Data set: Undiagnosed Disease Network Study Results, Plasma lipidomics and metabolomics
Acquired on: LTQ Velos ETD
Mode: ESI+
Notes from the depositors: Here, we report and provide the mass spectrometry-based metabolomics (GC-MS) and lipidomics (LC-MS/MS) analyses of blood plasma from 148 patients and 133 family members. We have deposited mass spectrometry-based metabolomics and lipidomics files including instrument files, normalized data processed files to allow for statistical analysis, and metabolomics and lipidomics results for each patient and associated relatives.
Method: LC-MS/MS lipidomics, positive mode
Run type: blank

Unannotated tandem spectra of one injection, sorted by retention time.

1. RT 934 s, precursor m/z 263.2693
[104.992]=67; [132.138]=999; [245.153]=42

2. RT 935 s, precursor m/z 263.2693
[132.144]=999; [245.197]=200

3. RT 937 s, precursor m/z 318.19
[97.072]=137; [99.007]=197; [101.113]=79; [109.131]=54; [111.130]=55; [113.018]=99; [115.099]=72; [123.141]=46; [125.094]=49; [127.073]=65; [155.060]=59; [157.062]=392; [169.070]=105; [183.176]=47; [243.105]=67; [283.252]=88; [300.287]=127; [301.187]=999

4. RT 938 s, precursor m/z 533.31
[255.113]=75; [329.230]=75; [343.253]=64; [403.262]=274; [417.329]=69; [445.249]=148; [457.292]=116; [459.288]=143; [471.410]=90; [473.232]=415; [474.212]=80; [475.244]=242; [497.324]=180; [498.358]=120; [514.549]=113; [515.414]=999; [516.347]=386; [524.871]=759

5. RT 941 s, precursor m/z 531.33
[253.105]=113; [255.271]=104; [299.192]=102; [325.206]=149; [327.238]=104; [341.207]=112; [343.270]=98; [399.203]=99; [401.257]=251; [443.253]=204; [455.343]=119; [471.269]=310; [473.302]=276; [487.165]=167; [495.456]=131; [496.367]=187; [513.334]=999; [514.381]=578

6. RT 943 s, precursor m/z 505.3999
[277.185]=74; [361.238]=107; [375.307]=205; [386.404]=71; [392.986]=96; [405.361]=140; [417.314]=206; [443.401]=72; [445.340]=333; [446.754]=77; [447.522]=73; [460.675]=81; [461.405]=119; [469.375]=91; [470.406]=152; [487.421]=999; [488.341]=402; [497.202]=165

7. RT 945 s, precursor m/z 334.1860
[97.062]=237; [99.127]=192; [101.047]=257; [109.134]=103; [111.064]=107; [113.071]=201; [115.134]=183; [131.057]=104; [149.012]=127; [157.102]=167; [167.059]=99; [169.164]=226; [171.063]=250; [215.125]=181; [274.245]=134; [299.069]=210; [316.179]=642; [317.090]=999

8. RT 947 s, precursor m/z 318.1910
[95.091]=44; [99.030]=187; [101.105]=47; [109.033]=49; [111.018]=41; [113.068]=79; [115.134]=77; [123.164]=39; [125.089]=48; [127.111]=49; [141.042]=49; [157.081]=328; [165.140]=43; [169.149]=112; [243.090]=83; [283.209]=94; [300.183]=120; [301.149]=999

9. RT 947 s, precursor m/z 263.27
[104.992]=70; [132.138]=999; [245.154]=55

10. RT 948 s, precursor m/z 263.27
[132.130]=999; [245.200]=190

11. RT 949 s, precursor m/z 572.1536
[184.034]=192; [214.999]=33; [260.066]=130; [262.081]=527; [293.046]=999; [446.116]=200

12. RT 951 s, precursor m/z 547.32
[245.207]=61; [346.222]=67; [347.258]=61; [415.384]=60; [417.351]=227; [459.392]=120; [471.408]=64; [473.346]=87; [485.504]=63; [487.326]=210; [489.426]=142; [502.919]=62; [503.563]=73; [511.434]=69; [512.448]=155; [529.352]=999; [530.361]=694; [538.820]=107

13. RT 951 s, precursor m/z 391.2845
[97.086]=116; [99.101]=106; [113.153]=379; [114.108]=127; [123.152]=97; [148.989]=999; [149.990]=531; [157.063]=162; [167.101]=244; [168.084]=92; [262.185]=204; [279.142]=476; [280.165]=886; [332.082]=131; [335.073]=98; [357.180]=222; [374.211]=771; [375.251]=663

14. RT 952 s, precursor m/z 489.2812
[297.224]=66; [317.245]=87; [328.311]=79; [343.264]=62; [357.298]=51; [359.258]=90; [377.175]=203; [401.229]=131; [429.247]=181; [431.356]=136; [443.290]=78; [445.317]=60; [453.532]=88; [454.408]=64; [471.323]=999; [472.381]=343; [480.811]=445; [481.471]=71

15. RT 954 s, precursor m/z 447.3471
[85.092]=293; [86.114]=102; [99.084]=270; [141.135]=849; [142.121]=461; [149.099]=37; [287.987]=43; [289.192]=655; [290.147]=999; [307.187]=117; [308.158]=219; [413.160]=48; [430.258]=52; [431.305]=99

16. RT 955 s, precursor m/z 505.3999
[300.332]=102; [319.228]=91; [334.302]=97; [363.360]=125; [374.222]=120; [391.220]=198; [405.257]=117; [417.328]=233; [429.245]=116; [431.180]=95; [443.458]=246; [445.288]=492; [446.376]=116; [447.381]=127; [469.342]=205; [486.570]=102; [487.325]=999; [488.192]=603

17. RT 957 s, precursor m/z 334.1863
[99.091]=187; [109.148]=172; [113.143]=203; [123.105]=114; [131.050]=94; [141.165]=109; [149.078]=139; [157.065]=167; [167.147]=213; [169.174]=291; [171.172]=381; [215.237]=217; [274.179]=106; [298.258]=125; [299.312]=162; [306.311]=124; [316.218]=862; [317.176]=999

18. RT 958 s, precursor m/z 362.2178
[95.085]=39; [111.148]=43; [113.048]=168; [115.151]=88; [133.032]=34; [139.160]=58; [141.076]=36; [157.127]=130; [181.235]=49; [232.279]=76; [287.115]=43; [299.171]=59; [302.216]=58; [303.285]=68; [316.336]=39; [327.192]=62; [344.343]=327; [345.256]=999

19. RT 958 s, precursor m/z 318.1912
[95.119]=63; [97.127]=141; [99.058]=196; [109.085]=58; [111.147]=38; [113.075]=73; [115.069]=77; [123.166]=50; [125.127]=44; [127.160]=46; [141.035]=44; [155.083]=38; [157.058]=315; [169.117]=79; [243.202]=73; [283.192]=114; [300.252]=145; [301.182]=999

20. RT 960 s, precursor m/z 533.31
[343.119]=98; [347.128]=94; [401.167]=85; [403.260]=196; [433.333]=82; [445.248]=189; [457.196]=172; [473.368]=360; [475.131]=321; [487.349]=156; [497.498]=149; [498.306]=164; [514.737]=233; [515.465]=999; [516.405]=438; [524.770]=530; [525.381]=149; [527.458]=89

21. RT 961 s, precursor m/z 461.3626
[83.097]=153; [99.090]=662; [113.110]=76; [141.166]=999; [149.118]=98; [155.148]=739; [255.223]=84; [289.078]=909; [303.103]=764; [307.178]=975; [321.290]=892; [329.122]=81; [373.293]=113; [401.240]=216; [403.278]=120; [425.287]=148; [443.356]=855; [444.313]=388

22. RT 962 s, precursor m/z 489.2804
[123.004]=75; [269.146]=80; [283.221]=97; [317.031]=166; [329.127]=76; [377.146]=202; [401.244]=109; [413.376]=102; [429.283]=264; [431.295]=156; [443.397]=80; [445.015]=97; [453.360]=133; [454.341]=102; [470.575]=125; [471.411]=999; [472.307]=404; [480.888]=572

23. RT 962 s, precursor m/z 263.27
[104.992]=75; [132.138]=999; [245.154]=45

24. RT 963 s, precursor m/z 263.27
[132.120]=999; [245.174]=186

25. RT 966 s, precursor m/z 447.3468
[99.102]=271; [115.082]=37; [141.170]=796; [142.151]=450; [149.105]=73; [169.163]=37; [289.091]=697; [290.171]=999; [307.180]=123; [308.200]=200; [318.341]=44; [413.313]=48; [430.406]=42; [431.344]=137

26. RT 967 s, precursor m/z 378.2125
[97.091]=387; [98.993]=530; [101.138]=190; [111.104]=112; [113.121]=508; [115.071]=470; [131.074]=105; [141.188]=287; [157.044]=477; [248.178]=455; [290.330]=115; [300.964]=143; [318.047]=259; [319.393]=115; [342.230]=147; [343.145]=174; [360.224]=999; [361.240]=669

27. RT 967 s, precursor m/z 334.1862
[99.049]=204; [101.047]=217; [109.105]=187; [113.098]=226; [123.051]=238; [124.977]=97; [131.133]=120; [149.082]=118; [157.074]=123; [166.943]=218; [169.082]=235; [171.108]=326; [274.094]=200; [288.170]=119; [299.018]=196; [306.303]=113; [316.190]=702; [317.113]=999

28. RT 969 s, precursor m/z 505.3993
[347.263]=101; [361.341]=78; [375.223]=91; [379.323]=83; [391.280]=98; [405.335]=141; [417.316]=151; [429.410]=80; [431.107]=134; [445.193]=262; [447.332]=161; [459.397]=79; [460.996]=207; [470.385]=84; [486.786]=92; [487.445]=999; [488.331]=554; [496.892]=271

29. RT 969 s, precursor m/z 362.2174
[99.101]=183; [113.139]=128; [115.128]=74; [123.105]=119; [141.088]=34; [157.137]=85; [181.151]=34; [215.167]=37; [221.220]=36; [232.236]=39; [243.114]=63; [302.216]=90; [326.365]=66; [327.316]=138; [344.239]=342; [345.184]=999

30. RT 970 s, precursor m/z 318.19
[97.092]=137; [99.038]=195; [109.046]=50; [111.113]=53; [113.057]=79; [115.121]=70; [123.087]=34; [127.080]=45; [157.068]=326; [165.148]=34; [169.109]=65; [171.087]=31; [203.180]=34; [241.270]=43; [243.160]=75; [283.221]=71; [300.301]=123; [301.147]=999

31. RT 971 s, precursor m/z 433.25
[127.131]=561; [141.118]=607; [149.054]=163; [275.262]=767; [289.132]=691; [293.158]=212; [307.151]=191; [321.043]=105; [322.958]=104; [345.223]=77; [373.197]=166; [375.260]=93; [387.341]=105; [389.287]=92; [397.244]=113; [414.367]=104; [415.311]=999; [416.272]=896

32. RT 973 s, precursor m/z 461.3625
[83.071]=123; [85.095]=471; [99.121]=545; [113.120]=59; [141.098]=973; [149.009]=90; [155.056]=673; [167.092]=57; [269.202]=45; [289.061]=999; [303.058]=716; [307.123]=577; [321.181]=479; [385.195]=45; [401.170]=97; [403.187]=47; [443.285]=341; [444.254]=121

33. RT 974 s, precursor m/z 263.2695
[104.992]=60; [132.138]=999; [137.096]=34; [245.154]=50

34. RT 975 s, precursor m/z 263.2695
[132.110]=999; [245.212]=202

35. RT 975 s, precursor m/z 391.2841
[71.092]=216; [113.054]=476; [115.122]=90; [149.037]=907; [149.988]=491; [157.084]=126; [167.001]=217; [168.003]=156; [261.291]=140; [262.188]=238; [279.157]=597; [280.103]=999; [329.299]=77; [332.260]=107; [356.256]=125; [357.232]=224; [374.278]=725; [375.201]=716

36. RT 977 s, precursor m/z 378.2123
[95.115]=225; [97.062]=446; [99.073]=883; [101.080]=348; [113.094]=294; [115.080]=586; [123.142]=441; [137.076]=137; [141.082]=261; [142.173]=177; [157.112]=637; [231.107]=181; [248.257]=485; [318.282]=268; [327.269]=133; [360.289]=843; [361.281]=999; [363.245]=159

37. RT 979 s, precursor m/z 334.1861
[97.090]=370; [99.120]=327; [111.108]=130; [113.126]=167; [115.128]=212; [125.116]=134; [157.148]=310; [167.043]=277; [169.139]=305; [171.152]=410; [204.204]=149; [215.168]=136; [274.187]=157; [276.188]=84; [288.254]=99; [299.283]=255; [316.302]=778; [317.157]=999

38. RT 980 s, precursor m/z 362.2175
[95.109]=59; [99.050]=219; [101.080]=103; [113.111]=153; [115.071]=56; [123.057]=117; [141.145]=49; [157.100]=129; [181.149]=50; [215.248]=51; [232.200]=59; [285.204]=51; [286.981]=61; [302.170]=106; [326.284]=86; [327.187]=102; [344.199]=380; [345.149]=999

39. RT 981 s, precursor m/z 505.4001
[123.123]=79; [319.364]=68; [332.176]=55; [375.312]=66; [391.254]=96; [405.373]=120; [417.241]=122; [431.273]=58; [443.448]=67; [445.160]=180; [447.424]=119; [459.398]=126; [461.331]=122; [469.403]=92; [470.285]=91; [487.388]=999; [488.394]=322; [497.048]=93

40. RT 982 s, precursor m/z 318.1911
[95.107]=50; [99.034]=183; [109.093]=82; [111.091]=42; [113.033]=75; [115.082]=68; [125.146]=42; [127.108]=69; [141.084]=45; [143.137]=35; [155.126]=35; [157.042]=403; [167.108]=31; [169.067]=98; [243.218]=55; [283.128]=116; [300.303]=153; [301.138]=999

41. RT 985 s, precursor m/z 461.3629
[85.110]=416; [97.134]=43; [99.128]=485; [113.075]=65; [141.072]=817; [148.975]=63; [155.095]=535; [167.047]=33; [289.073]=999; [301.838]=44; [303.095]=807; [307.172]=443; [321.151]=329; [401.237]=39; [403.129]=33; [426.258]=31; [443.289]=212; [444.227]=119

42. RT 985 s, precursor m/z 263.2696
[104.992]=52; [132.138]=999; [245.154]=43

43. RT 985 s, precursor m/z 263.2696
[132.131]=999; [245.163]=174

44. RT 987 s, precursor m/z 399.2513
[199.065]=141; [299.133]=999; [381.267]=80

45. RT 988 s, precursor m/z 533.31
[343.298]=146; [403.290]=203; [419.124]=88; [445.367]=188; [459.440]=86; [471.183]=74; [473.368]=416; [475.377]=345; [487.334]=82; [489.545]=92; [497.382]=108; [498.302]=100; [514.695]=93; [515.409]=999; [516.378]=388; [524.783]=711; [525.419]=108; [527.793]=84

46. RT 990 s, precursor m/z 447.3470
[85.109]=292; [115.054]=30; [141.089]=762; [142.119]=431; [149.025]=102; [150.051]=53; [169.054]=42; [287.270]=45; [289.243]=675; [290.168]=999; [307.211]=144; [308.177]=285; [318.184]=83; [403.147]=66; [413.317]=56; [430.293]=125; [431.237]=311; [432.092]=375

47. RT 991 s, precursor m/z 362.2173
[99.120]=204; [111.038]=75; [113.056]=120; [123.154]=88; [141.104]=42; [157.129]=112; [171.193]=37; [181.168]=46; [215.073]=51; [230.108]=41; [232.040]=42; [285.311]=36; [287.157]=53; [302.156]=91; [317.116]=36; [326.289]=59; [327.211]=77; [345.205]=999

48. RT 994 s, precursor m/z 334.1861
[97.081]=303; [99.027]=203; [111.023]=121; [112.992]=314; [115.092]=250; [123.155]=143; [149.175]=216; [155.136]=101; [157.197]=166; [167.137]=160; [169.132]=346; [215.273]=292; [256.784]=132; [260.198]=110; [274.137]=137; [299.253]=171; [316.183]=764; [317.144]=999

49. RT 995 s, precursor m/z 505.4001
[123.131]=25; [235.107]=24; [333.362]=24; [375.344]=32; [391.333]=28; [417.449]=50; [429.323]=35; [431.441]=42; [445.395]=112; [447.412]=51; [459.401]=44; [461.247]=43; [463.290]=24; [469.498]=43; [487.372]=440; [488.423]=154; [496.778]=43; [505.403]=999

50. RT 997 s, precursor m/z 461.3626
[99.065]=412; [141.071]=835; [148.981]=81; [155.109]=691; [289.054]=999; [303.094]=810; [307.255]=378; [321.162]=251; [401.178]=47; [403.176]=33; [443.322]=155; [444.329]=98

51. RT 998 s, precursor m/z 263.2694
[104.992]=57; [132.138]=999; [245.153]=52

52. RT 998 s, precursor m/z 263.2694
[132.147]=999; [245.168]=164

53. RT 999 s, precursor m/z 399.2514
[199.063]=155; [299.187]=999; [381.280]=71

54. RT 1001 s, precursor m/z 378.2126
[95.133]=158; [99.059]=664; [101.050]=224; [109.137]=216; [111.125]=389; [113.128]=474; [115.033]=449; [123.083]=286; [141.140]=410; [142.157]=189; [157.020]=606; [248.059]=485; [290.236]=185; [318.166]=318; [320.253]=254; [343.156]=188; [360.281]=999; [361.121]=776

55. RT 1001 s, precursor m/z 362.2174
[97.083]=159; [99.126]=178; [110.977]=46; [115.026]=76; [141.180]=44; [157.159]=105; [163.171]=43; [181.226]=60; [215.242]=45; [281.041]=41; [299.266]=43; [302.239]=123; [316.391]=40; [317.205]=45; [327.273]=99; [334.172]=40; [344.332]=321; [345.259]=999

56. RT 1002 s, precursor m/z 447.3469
[85.091]=333; [99.081]=268; [100.092]=66; [115.088]=38; [141.125]=865; [142.100]=374; [149.049]=74; [169.032]=54; [287.264]=35; [289.133]=715; [290.130]=999; [307.160]=181; [308.161]=281; [318.223]=78; [413.206]=72; [430.233]=129; [431.248]=247; [439.688]=36

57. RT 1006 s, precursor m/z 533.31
[275.178]=134; [291.155]=90; [293.139]=117; [345.239]=155; [346.249]=201; [347.285]=371; [403.307]=217; [445.294]=163; [459.363]=101; [473.243]=259; [475.200]=248; [497.375]=99; [498.335]=125; [514.741]=181; [515.435]=999; [516.299]=403; [524.769]=538; [525.444]=153

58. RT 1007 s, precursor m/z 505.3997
[179.189]=68; [321.192]=64; [332.219]=52; [391.286]=62; [405.327]=76; [417.288]=126; [429.377]=71; [431.238]=77; [443.499]=54; [445.243]=362; [447.375]=208; [459.317]=144; [461.286]=101; [469.424]=169; [470.319]=109; [487.317]=999; [488.259]=373; [496.763]=84

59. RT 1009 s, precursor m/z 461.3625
[85.106]=351; [99.086]=406; [113.076]=53; [141.109]=748; [149.112]=66; [155.098]=679; [289.096]=999; [303.156]=849; [307.219]=331; [321.162]=204; [401.192]=31; [403.140]=36; [417.267]=40; [443.302]=252; [444.299]=94

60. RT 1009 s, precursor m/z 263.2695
[104.992]=61; [132.138]=999; [245.153]=43

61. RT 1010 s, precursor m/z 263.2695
[132.143]=999; [146.136]=30; [245.191]=176

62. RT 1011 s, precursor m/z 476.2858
[123.093]=62; [263.183]=61; [291.163]=61; [307.177]=54; [347.137]=89; [363.263]=87; [377.148]=68; [403.322]=60; [417.173]=242; [419.235]=163; [421.445]=69; [431.221]=75; [433.291]=82; [441.317]=93; [449.224]=54; [458.489]=157; [459.308]=999; [460.232]=701

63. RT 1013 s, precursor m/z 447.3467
[85.080]=311; [86.123]=85; [97.045]=47; [99.106]=214; [115.135]=45; [141.115]=851; [142.138]=455; [149.031]=66; [169.154]=70; [289.192]=537; [290.148]=999; [307.153]=146; [308.193]=266; [318.300]=83; [371.334]=37; [413.191]=89; [430.370]=173; [431.254]=206

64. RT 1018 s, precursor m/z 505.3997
[332.303]=42; [333.257]=47; [375.298]=74; [391.298]=51; [405.252]=50; [417.305]=110; [428.401]=48; [429.243]=50; [443.403]=85; [445.294]=196; [447.240]=104; [459.266]=93; [460.826]=67; [469.384]=47; [470.376]=119; [487.368]=999; [488.315]=319; [496.802]=126

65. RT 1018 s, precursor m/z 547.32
[97.064]=49; [99.044]=48; [102.985]=165; [109.102]=47; [120.995]=999; [123.041]=63; [123.080]=70; [123.117]=56; [133.086]=68; [181.084]=53; [193.017]=145; [195.101]=44; [255.117]=70; [305.137]=44; [311.756]=47; [345.140]=44; [346.141]=95; [364.151]=57

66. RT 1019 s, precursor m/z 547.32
[121.017]=101; [265.175]=108; [289.164]=401; [361.271]=459; [379.218]=707; [417.286]=344; [447.268]=129; [459.343]=198; [473.305]=112; [487.365]=230; [489.397]=241; [503.512]=144; [511.514]=101; [512.385]=140; [528.757]=226; [529.401]=999; [530.269]=666; [538.517]=106

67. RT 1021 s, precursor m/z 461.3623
[83.086]=51; [85.099]=334; [99.053]=309; [113.118]=88; [141.095]=719; [149.072]=71; [155.136]=588; [255.207]=40; [289.083]=999; [301.839]=41; [303.122]=965; [307.139]=250; [321.234]=190; [401.124]=57; [403.193]=56; [442.747]=40; [443.374]=205; [444.232]=161

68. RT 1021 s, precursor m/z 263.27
[104.992]=77; [132.138]=999; [245.154]=43

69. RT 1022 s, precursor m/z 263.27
[132.142]=999; [146.163]=31; [245.174]=180

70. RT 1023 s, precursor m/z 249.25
[118.126]=254; [132.133]=999; [187.199]=48; [189.230]=58; [191.111]=38; [203.208]=58; [207.195]=38; [231.156]=294

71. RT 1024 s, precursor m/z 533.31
[343.148]=115; [403.228]=320; [417.266]=101; [419.222]=100; [433.289]=96; [445.348]=170; [457.347]=119; [459.256]=97; [473.253]=445; [475.102]=293; [487.357]=110; [498.311]=134; [514.773]=296; [515.467]=999; [516.329]=535; [521.875]=111; [524.764]=925; [525.484]=178

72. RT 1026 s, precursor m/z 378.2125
[97.037]=556; [99.094]=516; [101.101]=245; [111.120]=205; [113.151]=381; [115.131]=582; [123.166]=267; [139.118]=145; [141.146]=174; [142.166]=120; [155.160]=101; [157.093]=240; [231.221]=93; [248.140]=228; [318.178]=121; [343.203]=241; [360.207]=999; [361.154]=756

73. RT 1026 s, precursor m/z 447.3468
[85.096]=283; [86.107]=72; [99.095]=253; [100.085]=74; [109.140]=42; [123.137]=42; [141.112]=770; [142.119]=419; [149.049]=52; [169.093]=44; [289.115]=587; [290.143]=999; [307.173]=137; [308.202]=264; [318.192]=76; [413.260]=92; [430.384]=130; [431.221]=228

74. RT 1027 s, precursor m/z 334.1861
[99.054]=108; [101.076]=301; [109.134]=222; [113.152]=264; [115.156]=231; [123.138]=183; [149.114]=145; [156.978]=207; [167.146]=150; [169.161]=226; [171.211]=198; [203.177]=178; [215.177]=121; [274.224]=125; [276.224]=115; [299.215]=215; [316.322]=999; [317.295]=934
